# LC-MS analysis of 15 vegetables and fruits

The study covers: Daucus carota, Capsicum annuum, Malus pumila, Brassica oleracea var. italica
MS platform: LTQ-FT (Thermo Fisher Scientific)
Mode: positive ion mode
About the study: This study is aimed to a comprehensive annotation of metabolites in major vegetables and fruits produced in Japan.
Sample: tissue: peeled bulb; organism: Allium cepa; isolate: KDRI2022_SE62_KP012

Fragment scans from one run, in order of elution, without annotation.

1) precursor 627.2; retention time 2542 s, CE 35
610.2 = 12 | 591.4 = 5 | 499.1 = 19 | 466.1 = 100 | 465.0 = 29 | 357.1 = 3
339.1 = 4 | 304.1 = 51 | 303.1 = 24 | 248.6 = 3

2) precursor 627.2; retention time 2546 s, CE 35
609.3 = 4 | 537.2 = 2 | 465.0 = 100 | 303.1 = 58

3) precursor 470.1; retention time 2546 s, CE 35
452.1 = 15 | 380.1 = 14 | 348.1 = 100 | 341.0 = 6 | 340.3 = 3 | 250.9 = 5
219.0 = 7

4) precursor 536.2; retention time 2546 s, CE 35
374.1 = 100 | 284.1 = 8

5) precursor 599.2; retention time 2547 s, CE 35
582.2 = 90 | 581.6 = 31 | 564.2 = 100 | 546.0 = 11 | 528.1 = 10 | 486.2 = 7
479.9 = 8 | 462.2 = 16 | 461.0 = 5 | 438.2 = 3

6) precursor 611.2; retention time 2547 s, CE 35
592.9 = 12 | 564.5 = 7 | 521.1 = 10 | 465.0 = 11 | 449.1 = 91 | 317.2 = 100
303.1 = 13 | 287.2 = 6 | 272.1 = 8 | 255.2 = 7

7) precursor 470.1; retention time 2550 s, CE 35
452.0 = 19 | 380.0 = 12 | 348.2 = 100 | 340.9 = 4 | 251.2 = 2 | 219.1 = 8

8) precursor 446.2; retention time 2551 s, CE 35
428.1 = 28 | 384.3 = 10 | 347.4 = 9 | 316.3 = 8 | 284.0 = 15 | 219.3 = 13
197.0 = 7 | 195.1 = 7 | 162.9 = 100 | 131.0 = 25

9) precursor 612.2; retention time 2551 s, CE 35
547.2 = 9 | 479.9 = 11 | 466.1 = 20 | 450.1 = 89 | 449.1 = 39 | 432.4 = 7
318.1 = 100 | 317.1 = 68 | 304.1 = 21 | 255.2 = 6

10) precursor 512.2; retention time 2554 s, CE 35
437.3 = 9 | 383.1 = 4 | 365.2 = 100 | 245.1 = 3

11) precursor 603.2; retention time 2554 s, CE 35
586.1 = 100 | 506.2 = 5 | 417.2 = 3 | 348.2 = 5

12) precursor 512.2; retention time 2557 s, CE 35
437.2 = 9 | 383.1 = 3 | 365.2 = 100 | 245.1 = 3

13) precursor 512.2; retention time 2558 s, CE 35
495.2 = 5 | 438.2 = 10 | 437.3 = 2 | 384.2 = 3 | 366.2 = 100 | 365.2 = 33
245.1 = 3

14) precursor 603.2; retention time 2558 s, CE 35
586.1 = 100 | 506.2 = 4 | 417.2 = 3 | 348.2 = 5

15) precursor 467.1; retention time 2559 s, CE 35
449.1 = 7 | 423.2 = 100 | 408.9 = 3 | 381.1 = 12 | 377.3 = 2 | 305.2 = 33
304.3 = 15 | 303.0 = 17 | 289.0 = 5 | 200.9 = 5

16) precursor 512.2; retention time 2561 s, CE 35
494.1 = 2 | 437.2 = 8 | 383.1 = 3 | 365.2 = 100 | 245.0 = 3

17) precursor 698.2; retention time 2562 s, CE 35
680.2 = 2 | 623.0 = 7 | 569.1 = 100 | 494.1 = 10 | 477.1 = 4 | 380.1 = 5
319.1 = 3 | 305.0 = 3 | 302.1 = 2

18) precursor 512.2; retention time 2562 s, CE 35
495.2 = 5 | 438.2 = 9 | 437.5 = 2 | 384.2 = 4 | 366.3 = 100 | 365.3 = 40
246.1 = 2 | 245.1 = 2

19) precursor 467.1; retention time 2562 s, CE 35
449.2 = 3 | 423.1 = 100 | 421.3 = 3 | 381.1 = 8 | 305.0 = 24 | 304.1 = 9
303.0 = 23 | 289.2 = 8 | 200.9 = 4

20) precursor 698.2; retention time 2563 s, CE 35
680.2 = 2 | 624.2 = 3 | 623.1 = 7 | 570.1 = 29 | 569.1 = 100 | 495.1 = 3
494.0 = 9 | 477.1 = 4 | 380.1 = 6 | 319.1 = 4

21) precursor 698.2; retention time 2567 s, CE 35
680.2 = 3 | 623.1 = 9 | 569.1 = 100 | 494.0 = 11 | 477.0 = 5 | 380.1 = 5
319.1 = 5 | 305.1 = 3 | 302.1 = 2 | 251.0 = 2

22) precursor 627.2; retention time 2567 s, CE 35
609.0 = 9 | 566.6 = 2 | 465.1 = 100 | 303.1 = 51

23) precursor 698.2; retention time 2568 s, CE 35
624.2 = 4 | 623.1 = 8 | 570.1 = 34 | 569.1 = 100 | 495.1 = 3 | 494.1 = 10
477.1 = 4 | 380.0 = 5 | 319.1 = 5 | 302.0 = 2

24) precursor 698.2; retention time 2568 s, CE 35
682.2 = 6 | 625.1 = 9 | 624.1 = 9 | 571.2 = 100 | 570.1 = 96 | 569.1 = 27
496.1 = 12 | 495.0 = 7 | 494.0 = 4 | 319.1 = 5

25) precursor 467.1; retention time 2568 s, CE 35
449.3 = 4 | 423.2 = 100 | 421.1 = 6 | 381.2 = 7 | 337.2 = 4 | 305.1 = 21
304.3 = 7 | 303.1 = 15 | 289.2 = 4 | 218.9 = 4

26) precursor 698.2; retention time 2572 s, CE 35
680.2 = 4 | 623.2 = 8 | 569.2 = 100 | 494.0 = 9 | 477.1 = 4 | 380.1 = 5
319.1 = 3 | 250.9 = 3

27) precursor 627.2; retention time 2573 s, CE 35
609.2 = 7 | 465.1 = 100 | 303.1 = 79

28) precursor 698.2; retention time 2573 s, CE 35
624.1 = 4 | 623.1 = 8 | 570.2 = 35 | 569.1 = 100 | 495.1 = 4 | 494.1 = 8
477.0 = 4 | 380.1 = 6 | 319.1 = 4 | 305.2 = 3

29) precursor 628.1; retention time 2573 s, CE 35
610.3 = 3 | 553.1 = 9 | 499.0 = 100 | 466.2 = 18 | 465.2 = 10 | 395.9 = 7
348.1 = 9 | 304.0 = 8 | 303.2 = 8 | 219.0 = 18

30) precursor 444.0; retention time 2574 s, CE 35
348.1 = 100 | 315.0 = 18 | 219.1 = 5

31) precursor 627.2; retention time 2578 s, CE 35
609.2 = 13 | 465.1 = 100 | 303.1 = 89

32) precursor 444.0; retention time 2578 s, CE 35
348.1 = 100 | 315.0 = 18 | 219.1 = 6

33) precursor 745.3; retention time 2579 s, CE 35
733.8 = 71 | 688.1 = 58 | 647.5 = 100 | 646.1 = 86 | 623.1 = 66 | 612.6 = 61
585.3 = 58 | 568.4 = 91 | 504.2 = 61 | 461.1 = 60

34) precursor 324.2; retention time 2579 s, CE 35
268.1 = 100 | 218.1 = 4 | 212.1 = 4

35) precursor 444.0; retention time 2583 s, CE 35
348.1 = 100 | 315.1 = 20 | 219.1 = 8

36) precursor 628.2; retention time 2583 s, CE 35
609.9 = 12 | 553.2 = 8 | 499.0 = 100 | 466.1 = 83 | 465.0 = 26 | 395.9 = 8
348.2 = 8 | 304.2 = 52 | 303.0 = 40 | 219.1 = 23

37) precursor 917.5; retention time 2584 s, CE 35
880.4 = 15 | 864.2 = 46 | 824.8 = 23 | 755.3 = 34 | 609.4 = 31 | 503.8 = 16
449.0 = 38 | 447.4 = 100 | 303.1 = 67 | 267.2 = 17

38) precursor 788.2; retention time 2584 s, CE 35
770.2 = 100 | 698.1 = 3 | 658.2 = 3 | 641.2 = 7

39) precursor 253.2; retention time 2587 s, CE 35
225.1 = 100 | 207.0 = 13 | 189.1 = 18

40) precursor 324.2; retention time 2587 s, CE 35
268.1 = 100 | 218.1 = 4 | 212.1 = 4

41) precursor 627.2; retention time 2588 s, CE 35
609.9 = 11 | 553.1 = 8 | 499.0 = 100 | 466.2 = 45 | 465.1 = 20 | 396.1 = 9
348.2 = 6 | 304.2 = 38 | 303.1 = 40 | 219.1 = 20

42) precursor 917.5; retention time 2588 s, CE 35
904.0 = 23 | 899.1 = 73 | 880.0 = 40 | 873.9 = 45 | 856.0 = 38 | 755.2 = 100
609.1 = 83 | 447.2 = 30 | 303.3 = 50 | 285.4 = 25

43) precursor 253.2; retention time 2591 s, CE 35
225.1 = 100 | 207.0 = 15 | 189.1 = 20

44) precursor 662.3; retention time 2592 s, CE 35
644.2 = 100 | 626.1 = 22 | 600.4 = 9 | 481.2 = 10 | 458.2 = 9 | 452.2 = 14
394.1 = 57 | 370.2 = 9 | 293.2 = 49 | 269.1 = 12

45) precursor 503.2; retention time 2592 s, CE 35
485.0 = 86 | 446.6 = 4 | 341.1 = 25 | 323.1 = 100 | 311.1 = 32 | 291.1 = 8
251.1 = 3 | 217.1 = 4 | 175.0 = 8 | 161.0 = 11

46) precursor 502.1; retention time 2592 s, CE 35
484.1 = 100 | 372.0 = 4

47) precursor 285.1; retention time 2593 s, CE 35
267.1 = 100 | 233.0 = 19 | 223.1 = 8 | 206.1 = 9 | 189.1 = 18 | 162.0 = 81

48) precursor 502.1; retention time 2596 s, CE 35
484.0 = 100 | 372.0 = 3

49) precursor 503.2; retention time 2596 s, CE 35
485.0 = 100 | 341.1 = 15 | 323.1 = 82 | 311.1 = 38 | 295.2 = 2 | 291.1 = 9
217.1 = 4 | 178.8 = 4 | 175.0 = 8 | 161.0 = 9

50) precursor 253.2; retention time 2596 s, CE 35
225.1 = 100 | 207.0 = 15 | 189.2 = 20

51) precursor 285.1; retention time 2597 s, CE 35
267.1 = 100 | 233.1 = 18 | 223.1 = 10 | 206.1 = 10 | 189.1 = 18 | 162.0 = 85

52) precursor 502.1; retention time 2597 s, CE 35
485.0 = 100 | 484.4 = 8 | 446.6 = 3 | 341.0 = 16 | 323.2 = 78 | 311.2 = 28
291.2 = 4 | 187.1 = 3 | 175.0 = 4 | 161.0 = 5

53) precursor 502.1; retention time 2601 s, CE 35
484.0 = 100 | 372.0 = 4

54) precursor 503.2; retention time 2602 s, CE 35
485.0 = 100 | 373.0 = 3 | 341.3 = 6 | 323.2 = 40 | 311.1 = 15 | 291.1 = 3
217.0 = 2 | 175.0 = 3 | 161.0 = 4

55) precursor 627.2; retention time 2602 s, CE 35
608.9 = 11 | 465.1 = 100 | 303.1 = 86

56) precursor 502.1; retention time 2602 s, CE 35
485.0 = 100 | 484.0 = 10 | 341.2 = 5 | 340.5 = 2 | 323.2 = 28 | 311.1 = 12
291.1 = 3 | 175.1 = 2 | 161.0 = 4

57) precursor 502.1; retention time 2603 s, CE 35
486.0 = 100 | 356.8 = 3 | 341.0 = 2 | 324.2 = 6 | 323.1 = 10 | 312.3 = 3
311.1 = 4

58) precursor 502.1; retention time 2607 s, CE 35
485.0 = 100 | 373.1 = 3 | 341.0 = 2 | 323.2 = 13 | 311.1 = 4

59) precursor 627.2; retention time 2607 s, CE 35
609.1 = 17 | 569.0 = 2 | 465.0 = 100 | 303.1 = 86 | 249.2 = 4

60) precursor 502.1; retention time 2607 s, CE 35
486.0 = 100 | 374.0 = 2 | 323.2 = 2

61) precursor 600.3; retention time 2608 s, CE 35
267.0 = 23 | 249.0 = 100

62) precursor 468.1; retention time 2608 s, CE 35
450.1 = 3 | 393.1 = 20 | 339.0 = 100 | 322.1 = 2 | 236.0 = 3 | 211.0 = 8
176.9 = 2

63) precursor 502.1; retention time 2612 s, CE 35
486.0 = 100 | 374.2 = 4

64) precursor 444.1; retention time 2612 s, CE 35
412.1 = 100 | 372.1 = 32 | 348.1 = 3 | 314.9 = 5 | 283.0 = 21 | 242.9 = 4

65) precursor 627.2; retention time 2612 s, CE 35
609.3 = 6 | 608.6 = 2 | 465.2 = 100 | 464.5 = 3 | 303.0 = 80

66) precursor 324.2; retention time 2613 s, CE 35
268.1 = 100 | 212.1 = 3

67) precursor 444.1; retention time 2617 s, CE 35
412.1 = 100 | 372.0 = 27 | 314.9 = 4 | 283.0 = 22 | 243.0 = 3

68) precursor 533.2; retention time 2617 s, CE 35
524.2 = 11 | 515.3 = 50 | 469.2 = 10 | 468.4 = 13 | 404.2 = 25 | 371.0 = 36
353.3 = 100 | 341.2 = 43 | 198.9 = 22 | 166.8 = 38

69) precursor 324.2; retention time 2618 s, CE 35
268.1 = 100 | 212.0 = 3

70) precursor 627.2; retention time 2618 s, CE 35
620.1 = 13 | 609.7 = 5 | 570.3 = 7 | 499.1 = 27 | 481.0 = 5 | 466.2 = 100
465.3 = 38 | 304.1 = 57 | 303.0 = 51 | 249.1 = 18

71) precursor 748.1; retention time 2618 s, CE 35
730.0 = 17 | 684.9 = 4 | 673.2 = 36 | 672.6 = 7 | 619.0 = 100 | 601.1 = 40
585.3 = 4 | 516.0 = 4 | 320.9 = 14 | 289.0 = 4

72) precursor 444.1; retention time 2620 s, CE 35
425.8 = 2 | 412.0 = 100 | 372.1 = 29 | 314.9 = 4 | 283.0 = 23 | 243.0 = 4

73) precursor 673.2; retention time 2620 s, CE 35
662.8 = 31 | 662.1 = 100 | 655.2 = 96 | 606.7 = 33 | 600.9 = 38 | 591.7 = 55
527.4 = 82 | 511.2 = 46 | 481.5 = 59 | 291.2 = 54

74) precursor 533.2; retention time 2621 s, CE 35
515.2 = 19 | 419.0 = 16 | 403.9 = 13 | 388.9 = 8 | 387.1 = 9 | 370.9 = 32
353.1 = 100 | 341.1 = 43 | 217.1 = 8 | 166.9 = 17

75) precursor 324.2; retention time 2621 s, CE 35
268.1 = 100 | 212.0 = 3

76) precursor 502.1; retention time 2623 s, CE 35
483.9 = 100 | 372.1 = 5

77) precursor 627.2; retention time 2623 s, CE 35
610.2 = 11 | 584.3 = 6 | 582.1 = 4 | 553.1 = 10 | 499.1 = 36 | 493.2 = 4
466.2 = 100 | 465.3 = 23 | 304.1 = 59 | 303.2 = 31

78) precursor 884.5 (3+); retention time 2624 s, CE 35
1415.6 = 87 | 1219.5 = 50 | 1104.8 = 48 | 1008.0 = 55 | 997.4 = 50 | 966.3 = 76
843.1 = 100 | 719.2 = 61 | 626.4 = 55 | 443.2 = 49

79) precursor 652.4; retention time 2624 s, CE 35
635.2 = 100 | 634.4 = 12 | 622.7 = 2 | 558.3 = 3 | 547.0 = 3 | 537.3 = 12
485.2 = 3 | 397.0 = 3 | 353.1 = 4 | 265.0 = 3

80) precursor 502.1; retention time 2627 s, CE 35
484.0 = 100 | 372.0 = 5

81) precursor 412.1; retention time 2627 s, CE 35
339.1 = 3 | 336.9 = 10 | 282.9 = 100 | 265.9 = 3 | 209.0 = 10

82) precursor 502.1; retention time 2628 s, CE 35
485.0 = 100 | 373.0 = 3

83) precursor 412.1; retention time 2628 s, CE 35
395.1 = 5 | 340.1 = 3 | 338.1 = 12 | 337.0 = 5 | 283.9 = 100 | 283.0 = 62
267.0 = 3 | 265.9 = 4 | 209.9 = 9 | 208.9 = 11

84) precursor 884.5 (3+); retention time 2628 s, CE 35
1104.3 = 83 | 1006.5 = 26 | 997.6 = 100 | 966.2 = 25 | 932.7 = 52 | 834.0 = 63
723.4 = 29 | 719.3 = 31 | 708.5 = 35 | 601.2 = 39

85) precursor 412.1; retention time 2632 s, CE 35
339.1 = 3 | 337.0 = 9 | 283.0 = 100 | 266.0 = 3 | 208.9 = 9

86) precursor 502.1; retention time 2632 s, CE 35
484.0 = 100 | 372.0 = 5

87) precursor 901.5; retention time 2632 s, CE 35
740.3 = 68 | 739.2 = 100 | 594.4 = 28 | 593.3 = 37 | 432.3 = 31 | 431.2 = 57
413.3 = 40 | 395.3 = 28 | 287.2 = 48 | 269.2 = 70

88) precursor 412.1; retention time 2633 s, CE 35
395.1 = 2 | 340.1 = 3 | 339.0 = 2 | 338.0 = 9 | 337.0 = 7 | 284.0 = 71
283.0 = 100 | 265.9 = 3 | 210.0 = 5 | 208.9 = 12

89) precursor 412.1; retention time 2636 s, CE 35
339.0 = 3 | 336.9 = 10 | 282.9 = 100 | 265.9 = 3 | 208.9 = 9

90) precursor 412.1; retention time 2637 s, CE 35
395.0 = 3 | 340.1 = 4 | 338.0 = 12 | 337.0 = 6 | 284.0 = 100 | 283.0 = 87
266.8 = 3 | 265.9 = 2 | 209.9 = 7 | 208.9 = 11

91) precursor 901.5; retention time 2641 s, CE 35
739.3 = 100 | 595.1 = 26 | 593.3 = 49 | 449.2 = 18 | 431.2 = 48 | 415.1 = 16
413.2 = 43 | 395.3 = 21 | 287.1 = 40 | 269.1 = 41

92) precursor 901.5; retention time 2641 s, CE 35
739.2 = 100 | 595.3 = 23 | 593.3 = 39 | 449.1 = 18 | 431.3 = 40 | 415.1 = 11
413.2 = 29 | 395.2 = 13 | 287.2 = 31 | 269.2 = 24

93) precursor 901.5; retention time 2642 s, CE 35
741.1 = 100 | 739.4 = 11 | 595.3 = 15 | 594.4 = 16 | 433.2 = 16 | 432.4 = 16
431.4 = 12 | 287.1 = 16 | 271.1 = 13 | 269.1 = 15

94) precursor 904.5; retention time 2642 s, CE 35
886.4 = 26 | 868.3 = 24 | 742.3 = 100 | 741.3 = 42 | 740.3 = 39 | 596.3 = 40
594.3 = 49 | 415.3 = 41 | 414.3 = 36 | 288.2 = 23

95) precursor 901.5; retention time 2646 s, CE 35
741.3 = 100 | 740.3 = 47 | 595.3 = 32 | 433.2 = 32 | 432.2 = 27 | 414.2 = 24
396.3 = 25 | 289.3 = 28 | 287.0 = 24 | 269.1 = 37

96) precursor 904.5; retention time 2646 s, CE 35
742.4 = 100 | 741.4 = 97 | 740.3 = 47 | 595.6 = 51 | 451.2 = 31 | 432.2 = 32
431.1 = 37 | 416.3 = 32 | 398.3 = 36 | 395.4 = 31

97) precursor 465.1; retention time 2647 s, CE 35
303.0 = 100

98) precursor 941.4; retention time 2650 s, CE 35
924.7 = 6 | 923.5 = 100 | 865.0 = 5 | 821.4 = 9 | 795.5 = 21 | 779.5 = 8
777.3 = 3 | 755.1 = 10 | 633.4 = 17 | 615.4 = 9

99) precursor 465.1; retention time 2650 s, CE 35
303.1 = 100

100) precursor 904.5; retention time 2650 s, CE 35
886.4 = 57 | 809.8 = 40 | 742.1 = 100 | 741.2 = 80 | 733.5 = 44 | 709.6 = 40
596.4 = 38 | 595.6 = 46 | 594.2 = 48 | 577.5 = 43

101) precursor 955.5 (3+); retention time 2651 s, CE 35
1433.6 = 38 | 1235.2 = 44 | 1182.2 = 47 | 1060.0 = 84 | 1049.8 = 79 | 1046.1 = 65
1030.6 = 100 | 817.5 = 32 | 812.6 = 37 | 809.4 = 31

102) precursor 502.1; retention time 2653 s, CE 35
484.0 = 100 | 372.0 = 4 | 354.9 = 3

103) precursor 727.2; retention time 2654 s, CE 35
712.7 = 77 | 709.1 = 100 | 686.5 = 28 | 681.3 = 29 | 645.9 = 47 | 606.9 = 31
529.2 = 45 | 465.0 = 64 | 447.1 = 38 | 303.0 = 93

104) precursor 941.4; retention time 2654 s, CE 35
924.5 = 7 | 923.5 = 100 | 821.5 = 13 | 796.6 = 5 | 795.5 = 12 | 779.2 = 4
777.5 = 3 | 755.3 = 14 | 633.3 = 9 | 615.5 = 9

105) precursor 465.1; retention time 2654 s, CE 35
303.1 = 100

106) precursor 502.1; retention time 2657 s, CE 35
484.0 = 100 | 372.0 = 5

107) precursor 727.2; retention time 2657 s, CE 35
709.2 = 98 | 691.0 = 47 | 680.9 = 33 | 588.9 = 22 | 579.7 = 20 | 564.9 = 67
465.1 = 60 | 447.2 = 60 | 345.4 = 32 | 303.0 = 100

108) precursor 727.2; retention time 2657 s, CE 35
714.7 = 40 | 710.2 = 43 | 709.5 = 52 | 698.1 = 28 | 692.2 = 34 | 664.6 = 33
592.3 = 31 | 465.3 = 37 | 345.0 = 66 | 303.1 = 100

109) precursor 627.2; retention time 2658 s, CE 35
609.0 = 4 | 508.3 = 2 | 465.1 = 100 | 303.1 = 59

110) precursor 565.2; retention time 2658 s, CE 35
547.2 = 10 | 546.5 = 4 | 529.2 = 4 | 345.1 = 5 | 303.0 = 100

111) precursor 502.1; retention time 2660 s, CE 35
484.0 = 100 | 372.0 = 4

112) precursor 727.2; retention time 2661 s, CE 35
710.5 = 18 | 709.1 = 67 | 694.8 = 17 | 691.0 = 38 | 681.3 = 39 | 607.4 = 29
565.2 = 90 | 465.1 = 32 | 345.1 = 51 | 303.1 = 100

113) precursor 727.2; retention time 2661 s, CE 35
709.9 = 42 | 698.2 = 100 | 692.0 = 84 | 596.0 = 46 | 572.3 = 46 | 564.8 = 30
447.1 = 65 | 403.7 = 39 | 315.1 = 30 | 303.0 = 72

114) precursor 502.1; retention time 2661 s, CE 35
485.0 = 100 | 427.1 = 2 | 413.0 = 6

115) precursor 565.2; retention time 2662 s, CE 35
547.0 = 12 | 546.4 = 3 | 529.2 = 4 | 345.1 = 5 | 303.1 = 100

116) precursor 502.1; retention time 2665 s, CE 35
485.0 = 100 | 427.0 = 4 | 413.0 = 3

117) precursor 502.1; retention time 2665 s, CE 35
485.9 = 100 | 374.1 = 2

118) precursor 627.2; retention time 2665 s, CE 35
609.2 = 4 | 589.3 = 2 | 465.1 = 100 | 372.0 = 2 | 303.1 = 70
